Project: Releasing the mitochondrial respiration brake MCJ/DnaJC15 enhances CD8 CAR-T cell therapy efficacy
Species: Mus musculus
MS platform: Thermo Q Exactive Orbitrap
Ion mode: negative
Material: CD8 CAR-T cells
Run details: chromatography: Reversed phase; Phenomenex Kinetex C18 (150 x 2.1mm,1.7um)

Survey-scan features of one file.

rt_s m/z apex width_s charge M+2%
130 365.164 1.9e6 18 1 -
130 211.134 9.4e5 4 1 -
130 157.123 1.2e7 3 1 -
130 487.419 1.2e6 3 - -
131 71.014 1.8e6 1 - -
131 145.963 1.5e6 2 - -
131 255.197 2.5e6 3 - -
132 71.014 1.8e6 2 - -
132 366.222 1.1e6 6 - -
133 305.197 8.0e6 19 - -
133 519.391 4.6e6 12 - -
133 411.170 2.3e6 14 1 11
133 467.287 1.7e6 30 1 -
133 352.202 1.1e6 10 - -
133 389.273 8.0e5 14 1 14
133 428.874 7.2e5 2 - -
133 351.203 2.2e7 12 - -
133 365.218 9.3e6 21 - -
133 453.271 1.9e6 26 1 -
133 225.150 1.0e6 3 1 -
133 652.383 1.0e6 9 - -
133 315.254 2.0e7 3 1 2
134 257.176 4.1e7 3 1 1
134 587.471 4.8e6 3 1 6
134 352.206 2.8e6 12 - -
134 520.394 1.5e6 11 - -
134 83.050 9.3e5 2 - -
134 91.022 7.2e5 2 - -
134 249.150 7.1e5 14 1 -
134 127.040 6.6e5 2 - -
135 377.299 1.3e6 26 - -
135 351.230 9.8e5 3 - -
135 171.139 4.5e6 1 1 -
135 563.381 1.8e6 3 - -
135 353.200 1.5e6 12 - -
135 83.058 9.4e5 5 - -
135 91.022 6.5e5 1 - -
135 355.089 6.4e5 9 - -
135 449.295 7.6e5 12 - -
136 116.929 1.4e7 2 - -
136 367.215 6.5e5 21 - -
136 375.293 5.9e7 33 1 3
136 399.097 1.5e6 4 1 15
136 306.201 9.9e5 18 - -
136 403.325 7.2e5 32 1 -
136 165.041 4.6e6 2 - -
136 71.014 2.8e6 5 - -
136 366.222 1.2e6 15 - -
136 501.435 1.0e6 3 - -
137 862.553 1.3e6 8 - -
137 313.239 6.9e5 3 1 -
138 327.254 8.1e5 3 1 -
138 747.518 3.3e7 6 1 11
138 773.534 1.2e7 9 1 12
138 885.550 7.2e6 8 1 -
138 887.566 6.4e6 9 1 17
138 861.550 2.5e6 8 - -
138 913.581 2.0e6 9 1 18
138 83.058 1.7e6 6 - -
138 721.503 1.3e6 7 1 14
138 425.185 1.2e6 25 - -
138 83.170 7.0e5 6 - -
138 729.178 3.5e6 7 1 44
138 271.228 1.4e6 4 1 -
138 863.565 1.0e6 14 - -
138 911.566 8.0e5 9 1 -
138 315.075 7.3e5 7 - -
138 202.079 2.2e6 135 - -
138 149.010 1.0e6 6 - -
138 269.212 1.0e6 3 1 -
139 116.929 3.0e7 2 - -
139 747.169 8.6e5 7 - -
139 165.041 9.7e6 6 1 6
139 134.895 1.3e6 24 - -
139 732.176 6.8e5 7 - -
139 387.097 6.8e5 8 - -
140 145.963 1.6e6 2 - -
140 314.078 9.3e5 7 - -
140 91.022 7.1e5 7 - -
140 118.927 9.2e5 4 - -
140 443.242 7.7e5 25 - -
140 116.929 3.1e7 2 - -
140 297.280 6.9e5 8 1 -
141 313.079 4.9e6 8 - -
141 720.150 1.7e6 7 - -
141 746.168 1.5e6 7 - -
141 722.147 1.3e6 6 1 -
141 166.040 1.1e6 5 - -
141 185.155 7.0e5 5 - -
141 112.986 6.5e5 11 - -
142 719.149 3.0e6 6 - -
142 721.146 2.0e6 7 - -
142 297.244 1.1e6 3 1 -
142 166.040 1.0e6 2 - -
142 343.171 1.7e6 17 - -
142 145.963 1.6e6 3 - -
142 257.176 8.4e5 3 - -
142 71.014 3.0e6 5 - -
142 341.174 3.9e6 18 - -
142 117.929 3.8e6 3 - -
143 116.929 3.6e7 3 - -
143 165.041 7.6e6 1 - -
144 117.929 4.1e6 2 - -
145 145.963 1.6e6 2 - -
145 116.929 3.5e7 3 - -
145 117.929 4.2e6 4 - -
145 71.014 3.1e6 5 - -
147 311.296 2.0e6 7 - -
147 199.170 2.6e6 1 1 -
147 641.591 6.6e5 7 - -
147 116.929 3.5e7 2 - -
147 145.963 1.6e6 4 - -
148 199.170 2.2e6 2 - -
148 529.466 1.5e6 3 - -
148 299.259 7.9e5 4 1 -
149 297.244 7.2e5 8 1 -
149 134.895 1.2e6 3 - -
150 116.929 3.6e7 2 - -
150 117.929 4.4e6 2 - -
151 134.895 1.4e6 2 - -
151 116.929 3.5e7 2 - -
152 145.963 1.8e6 2 - -
153 117.929 5.1e6 3 - -
153 71.014 2.9e6 19 1 -
153 325.184 1.9e6 81 - -
153 134.895 1.5e6 2 - -
153 339.200 1.0e6 79 - -
153 389.309 6.2e7 57 1 3
153 311.169 2.2e6 79 1 -
153 265.148 1.4e6 57 - -
153 480.310 1.2e6 43 - -
153 297.153 1.1e6 75 - -
153 329.288 6.5e5 37 - -
154 117.929 5.5e6 7 - -
154 114.934 2.5e6 18 - -
155 145.963 1.6e6 2 - -
155 116.929 4.5e7 1 1 3
156 134.895 2.0e6 2 - -
157 116.929 4.6e7 3 - -
157 114.934 2.1e6 8 - -
158 134.895 2.0e6 2 - -
158 536.381 1.1e6 77 - -
160 145.963 1.7e6 5 - -
161 158.939 2.2e6 22 - -
161 311.296 1.4e6 8 - -
161 145.963 1.7e6 2 - -
161 136.892 7.1e5 20 - -
162 118.927 1.1e6 4 - -
162 227.202 2.6e6 1 - -
164 116.929 3.3e7 1 1 -
164 227.202 4.7e6 2 1 -
164 557.497 2.0e6 3 1 9
164 145.963 1.6e6 4 - -
164 429.108 9.5e5 11 1 21
165 277.184 7.4e5 79 - -
166 65.015 7.6e5 3 - -
167 116.929 3.8e7 2 - -
167 583.513 7.4e5 3 1 -
167 253.217 2.0e6 4 1 -
168 248.080 8.1e5 61 - -
168 116.929 4.2e7 2 1 3
168 145.963 1.6e6 4 - -
169 117.929 5.4e6 14 - -
169 118.927 1.3e6 8 - -
171 118.927 1.3e6 2 - -
171 145.963 1.7e6 5 - -
174 325.079 1.7e6 7 - -
175 241.217 1.7e6 4 1 -
175 118.927 1.3e6 1 - -
175 158.939 2.7e6 12 - -
176 116.929 4.4e7 4 - -
177 145.963 1.7e6 7 - -
178 158.939 2.9e6 3 - -
179 112.986 6.6e5 32 - -
180 158.939 3.2e6 1 - -
180 116.929 4.8e7 4 1 3
180 251.096 6.9e5 80 - -
181 117.929 5.9e6 7 1 -
181 158.939 3.1e6 1 - -
182 145.963 1.6e6 2 - -
183 641.591 9.3e5 6 - -
184 116.929 5.3e7 6 - -
184 145.963 1.5e6 2 - -
184 118.927 1.5e6 5 - -
184 325.079 7.6e5 6 - -
184 311.296 4.1e6 6 1 -
185 145.963 1.6e6 1 - -
186 365.265 1.3e7 77 - -
186 117.929 6.4e6 6 - -
186 367.262 4.9e6 77 1 3
188 145.963 1.8e6 2 - -
188 158.939 4.0e6 8 - -
188 417.341 1.1e6 6 1 -
188 117.929 5.7e6 2 - -
188 255.233 3.4e7 4 1 1
188 585.528 7.1e6 4 1 7
189 366.269 2.5e6 79 - -
191 118.927 1.6e6 6 - -
191 281.249 1.9e6 4 1 -
192 145.963 1.6e6 5 - -
193 116.929 5.6e7 4 - -
193 114.934 2.9e6 36 - -
194 145.963 1.5e6 1 - -
194 158.939 4.3e6 4 - -
195 116.929 5.4e7 2 - -
195 117.929 6.4e6 4 1 -
195 118.927 1.7e6 3 - -
198 116.929 5.5e7 4 - -
198 509.362 8.0e6 68 1 -
198 158.939 4.7e6 4 - -
198 117.929 6.4e6 2 - -
201 116.929 5.6e7 2 - -
201 114.934 3.1e6 2 - -
201 118.927 1.8e6 4 - -
201 136.892 1.3e6 29 - -
201 117.929 6.5e6 5 - -
201 158.939 5.0e6 3 - -
201 71.014 2.1e6 21 - -
201 221.121 8.7e5 39 - -
203 116.929 5.5e7 4 - -
203 158.939 5.0e6 2 - -
206 116.929 4.7e7 1 - -
206 117.929 6.2e6 1 - -
207 118.927 1.6e6 4 - -
208 117.929 6.4e6 5 - -
208 158.939 5.3e6 5 - -
209 221.121 9.5e5 5 - -
209 145.963 1.7e6 17 - -
209 165.041 1.2e6 2 - -
209 158.939 5.3e6 1 1 -
209 118.927 1.7e6 3 - -
210 216.854 9.7e5 30 - -
212 116.929 5.7e7 2 - -
212 117.929 6.7e6 1 1 1
212 158.939 5.4e6 3 - -
212 114.934 2.9e6 9 - -
212 165.041 2.6e6 3 1 8
212 159.939 6.7e5 37 - -
212 820.187 9.4e5 6 1 53
212 313.079 9.1e5 8 - -
212 240.059 7.0e5 7 - -
212 118.927 1.7e6 6 1 -
213 793.168 5.3e6 7 1 80
213 239.060 4.5e6 8 - -
213 223.028 1.8e6 8 1 10
214 116.929 5.4e7 3 1 -
214 158.939 5.1e6 3 - -
214 221.121 9.4e5 5 - -
215 145.963 1.7e6 13 - -
216 117.929 5.8e6 2 - -
217 118.927 1.5e6 2 - -
217 221.121 1.1e6 2 - -
218 341.174 3.2e6 36 - -
218 275.054 7.3e5 35 - -
218 221.121 1.4e6 2 - -
218 512.362 9.0e5 52 - -
219 343.171 1.2e6 36 - -
219 339.327 9.2e5 8 1 -
221 71.014 1.9e6 5 - -
221 221.121 1.6e6 4 - -
221 118.927 1.2e6 5 - -
222 305.197 1.8e6 11 - -
222 533.406 4.3e6 10 1 7
222 511.359 2.9e6 65 - -
222 365.219 2.5e6 9 - -
222 239.078 1.2e6 25 - -
222 776.553 1.0e6 11 - -
222 116.929 4.0e7 2 - -
223 117.929 4.3e6 2 - -
223 221.121 1.5e6 1 - -
223 747.518 1.1e6 11 - -
224 613.560 2.2e6 2 - -
224 749.534 8.6e5 9 - -
224 375.294 2.1e7 6 1 3
224 283.264 1.9e7 4 1 2
224 614.563 9.5e5 2 1 -
224 285.083 6.7e5 4 - -
225 519.391 4.4e6 3 1 5
225 351.203 2.5e6 5 1 7
225 775.550 2.1e6 10 - -
225 863.566 1.5e6 5 1 17
225 887.566 1.0e6 9 1 -
225 837.550 8.7e5 5 1 16
225 189.113 7.0e5 12 - -
225 88.004 1.0e6 2 - -
225 810.493 7.0e5 4 1 -
225 480.310 1.6e6 4 1 -
225 128.035 1.4e6 1 - -
225 697.357 1.2e6 1 1 -
225 464.315 8.1e5 5 1 -
225 165.019 2.8e6 2 1 -
226 922.530 1.7e6 3 1 18
226 134.895 4.0e6 3 - -
226 540.331 2.9e6 5 1 5
226 566.347 7.9e5 5 1 -
226 624.352 6.3e5 6 - -
226 554.346 3.5e6 4 1 5
226 936.546 2.3e6 2 1 16
226 638.368 2.2e6 5 1 8
226 652.383 1.7e6 5 1 7
226 580.362 1.1e6 4 1 7
226 904.555 7.4e5 4 1 14
226 668.378 6.4e5 6 - -
226 524.278 6.6e5 4 1 -
227 145.963 1.6e6 30 - -
227 141.017 2.8e6 2 1 -
227 127.001 1.3e6 2 - -
227 89.024 1.0e6 4 - -
228 253.217 6.4e5 6 1 -
228 134.895 4.7e6 2 - -
228 239.115 1.5e6 2 1 -
228 136.892 1.4e6 3 - -
229 96.960 1.1e6 4 - -
229 636.388 1.7e6 4 1 6
229 682.394 9.2e5 5 1 5
229 704.415 6.8e5 6 1 -
229 650.368 6.4e5 2 1 -
229 315.254 1.6e6 1 1 -
229 664.383 1.1e6 3 1 -
230 594.341 3.2e6 2 1 7
230 122.970 1.6e6 2 - -
230 608.357 4.1e6 3 1 6
230 276.875 9.2e5 4 - -
231 505.989 1.4e6 10 1 -
231 96.970 3.0e6 2 - -
231 426.022 7.6e5 9 1 -
231 191.020 2.4e6 9 - -
232 116.929 2.9e6 4 - -
233 78.959 7.7e5 7 - -
233 96.970 3.5e6 5 - -
235 116.929 3.7e6 2 - -
235 196.895 1.9e6 9 - -
236 194.906 2.8e6 5 - -
237 96.970 2.8e6 1 - -
238 96.970 2.6e6 2 - -
238 194.906 3.0e6 8 - -
239 116.929 4.1e6 5 - -
240 116.929 4.1e6 10 - -
240 96.970 2.3e6 3 - -
240 216.854 1.2e6 9 - -
240 294.831 9.1e5 8 1 -
244 96.970 1.7e6 2 - -
245 96.970 1.5e6 1 - -
246 141.017 1.6e6 2 - -
247 194.906 2.6e6 2 - -
247 96.970 1.2e6 4 - -
248 141.017 2.2e6 5 1 -
249 116.929 2.9e6 2 - -
251 116.929 2.7e6 1 - -
254 116.929 2.6e6 2 - -
254 116.929 2.6e6 1 - -
255 194.906 1.8e6 2 - -
256 116.929 2.5e6 2 - -
256 194.906 1.6e6 2 - -
257 116.929 2.5e6 2 - -
257 116.929 2.5e6 2 - -
258 194.906 1.5e6 3 - -
259 116.929 2.3e6 3 - -
261 116.929 2.1e6 2 - -
263 116.929 1.9e6 2 - -
264 194.906 1.3e6 4 - -
264 96.970 7.1e5 7 - -
264 141.017 7.9e5 7 - -
266 116.929 1.9e6 1 - -
268 145.963 1.3e6 24 - -
269 194.906 1.2e6 2 - -
269 116.929 1.8e6 4 - -
271 194.906 1.2e6 3 - -
273 194.906 1.1e6 6 - -
274 116.929 1.8e6 1 - -
274 141.017 7.5e5 9 - -
274 116.929 1.7e6 1 - -
275 116.929 1.8e6 4 - -
278 116.929 1.6e6 4 - -
279 194.906 1.0e6 3 - -
279 116.929 1.6e6 2 - -
281 145.963 1.3e6 16 - -
283 194.906 1.0e6 2 - -
286 194.906 9.1e5 3 - -
287 194.906 9.0e5 1 - -
289 194.906 8.9e5 2 - -
289 116.929 1.4e6 8 - -
291 194.906 8.6e5 2 - -
293 194.906 8.8e5 3 - -
296 194.906 8.0e5 5 - -
